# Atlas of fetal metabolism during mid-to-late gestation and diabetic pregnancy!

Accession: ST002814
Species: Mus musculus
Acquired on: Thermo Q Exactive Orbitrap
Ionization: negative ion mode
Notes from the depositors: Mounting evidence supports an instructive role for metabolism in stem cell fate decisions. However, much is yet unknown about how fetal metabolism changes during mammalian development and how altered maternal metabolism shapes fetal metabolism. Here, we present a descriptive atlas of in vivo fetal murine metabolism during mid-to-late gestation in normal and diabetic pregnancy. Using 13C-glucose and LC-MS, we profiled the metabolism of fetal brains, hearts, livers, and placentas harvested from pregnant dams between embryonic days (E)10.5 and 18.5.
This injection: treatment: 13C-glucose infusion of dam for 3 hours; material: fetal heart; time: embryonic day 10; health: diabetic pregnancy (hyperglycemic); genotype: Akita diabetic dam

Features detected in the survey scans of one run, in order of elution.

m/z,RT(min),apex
189.040,10.88,1.3e5
155.009,10.88,9.5e4
194.029,10.88,5.5e4
224.019,10.88,4.8e4
262.057,10.88,4.4e4
366.026,10.88,2.4e4
184.969,10.88,2.2e4
219.051,10.88,1.7e4
286.003,10.88,1.7e4
217.035,10.88,1.6e4
254.875,10.88,1.5e4
307.985,10.88,1.4e4
238.035,10.88,1.1e4
604.069,10.94,4.0e4
354.061,10.94,3.9e4
180.004,10.94,2.9e4
189.124,10.94,2.3e4
155.020,10.94,2.1e4
181.014,10.94,2.0e4
184.060,10.94,1.7e4
207.012,10.94,1.3e4
281.160,10.94,1.3e4
188.092,10.94,1.1e4
174.946,11.00,1.1e5
182.934,11.00,9.2e4
157.013,11.00,6.3e4
184.931,11.00,2.9e4
252.924,11.00,2.6e4
154.013,11.00,2.0e4
137.034,11.00,1.1e4
131.081,11.06,1.9e5
158.943,11.06,1.3e5
182.956,11.06,1.0e5
170.996,11.06,8.6e4
308.057,11.06,6.9e4
216.928,11.06,5.9e4
305.048,11.06,3.6e4
251.041,11.06,3.0e4
117.039,11.06,2.7e4
176.935,11.06,2.6e4
139.006,11.06,2.2e4
189.072,11.06,2.2e4
195.050,11.06,1.8e4
411.089,11.06,1.7e4
214.939,11.06,1.7e4
296.008,11.06,1.6e4
134.924,11.06,1.5e4
156.066,11.06,1.5e4
205.050,11.06,1.4e4
250.010,11.06,1.3e4
271.022,11.06,1.2e4
173.957,11.12,6.3e4
136.961,11.12,6.2e4
481.977,11.12,3.7e4
205.034,11.12,3.2e4
338.988,11.12,2.8e4
179.009,11.12,2.5e4
154.964,11.12,2.4e4
236.921,11.12,2.1e4
260.892,11.12,1.8e4
280.873,11.12,1.6e4
251.469,11.12,1.3e4
161.092,11.12,1.1e4
304.078,11.18,1.2e5
139.998,11.18,6.1e4
152.926,11.18,6.0e4
194.940,11.18,2.7e4
238.910,11.18,2.5e4
174.917,11.18,2.3e4
326.060,11.18,2.1e4
203.019,11.18,1.6e4
94.970,11.18,1.4e4
187.119,11.18,1.3e4
274.906,11.18,1.3e4
341.998,11.18,1.2e4
94.976,11.18,1.1e4
198.923,11.18,1.1e4
118.950,11.24,9.7e4
232.924,11.24,7.3e4
224.915,11.24,6.2e4
176.941,11.24,5.5e4
136.948,11.24,4.9e4
174.954,11.24,4.2e4
307.995,11.24,1.7e4
208.934,11.24,1.5e4
305.994,11.24,1.4e4
223.994,11.24,1.3e4
220.899,11.24,1.2e4
161.008,11.30,1.5e5
154.946,11.30,8.4e4
94.992,11.30,8.0e4
228.931,11.30,6.2e4
192.919,11.30,5.8e4
286.013,11.30,3.7e4
231.999,11.30,3.2e4
264.908,11.30,2.2e4
240.890,11.30,1.9e4
343.063,11.30,1.6e4
184.937,11.30,1.5e4
167.943,11.30,1.4e4
234.932,11.30,1.4e4
242.913,11.30,1.4e4
282.906,11.30,1.4e4
328.879,11.30,1.3e4
168.948,11.30,1.3e4
216.934,11.30,1.1e4
183.028,11.35,7.3e4
235.953,11.35,6.2e4
422.087,11.35,5.3e4
304.061,11.35,5.1e4
159.113,11.35,3.1e4
185.027,11.35,2.5e4
223.024,11.35,2.1e4
237.091,11.35,1.7e4
189.958,11.35,1.4e4
95.004,11.35,1.3e4
233.924,11.35,1.2e4
174.940,11.35,1.1e4
253.086,11.35,1.1e4
198.015,11.42,1.1e5
464.097,11.42,8.4e4
126.030,11.42,4.4e4
467.107,11.42,4.4e4
262.907,11.42,1.5e4
313.931,11.42,1.5e4
312.902,11.42,1.5e4
486.080,11.42,1.4e4
310.877,11.42,1.3e4
206.937,11.42,1.3e4
171.959,11.42,1.3e4
152.970,11.42,1.2e4
290.016,11.42,1.2e4
172.976,11.42,1.2e4
224.947,11.42,1.0e4
246.929,11.47,3.4e4
178.025,11.47,3.3e4
116.982,11.47,2.6e4
258.891,11.47,2.5e4
312.011,11.47,2.2e4
244.905,11.47,2.2e4
310.902,11.47,1.6e4
306.897,11.47,1.3e4
198.989,11.47,1.1e4
148.060,11.53,1.4e4
214.933,11.53,1.2e4
182.979,11.59,2.6e4
204.004,11.59,2.4e4
179.020,11.59,2.3e4
262.853,11.59,1.4e4
386.033,11.59,1.4e4
240.870,11.65,2.7e5
238.870,11.65,1.8e5
237.871,11.65,1.8e5
585.046,11.65,1.6e5
234.872,11.65,1.6e5
582.036,11.65,1.3e5
129.018,11.65,1.2e5
182.956,11.65,1.1e5
242.872,11.65,1.1e5
601.010,11.65,1.0e5
236.870,11.65,1.0e5
239.871,11.65,1.0e5
173.008,11.65,7.7e4
162.892,11.65,6.9e4
584.043,11.65,5.0e4
160.892,11.65,4.8e4
159.893,11.65,4.6e4
197.008,11.65,4.2e4
318.848,11.65,4.1e4
289.010,11.65,4.0e4
622.992,11.65,3.9e4
156.894,11.65,3.8e4
316.847,11.65,3.5e4
315.848,11.65,3.2e4
158.892,11.65,2.9e4
164.894,11.65,2.7e4
312.849,11.65,2.6e4
607.029,11.65,2.4e4
604.019,11.65,2.4e4
161.893,11.65,2.4e4
218.030,11.65,2.3e4
402.994,11.65,2.2e4
225.003,11.65,2.0e4
317.848,11.65,1.9e4
314.848,11.65,1.8e4
113.023,11.65,1.7e4
320.850,11.65,1.7e4
77.013,11.65,1.2e4
85.003,11.65,1.1e4
163.998,11.71,5.9e4
127.014,11.71,3.8e4
225.999,11.71,1.7e4
235.024,11.71,1.2e4
166.014,11.77,6.7e4
145.013,11.77,1.8e4
222.999,11.77,1.8e4
360.869,11.77,1.4e4
543.951,11.77,1.2e4
156.004,11.83,1.5e5
233.030,11.83,5.2e4
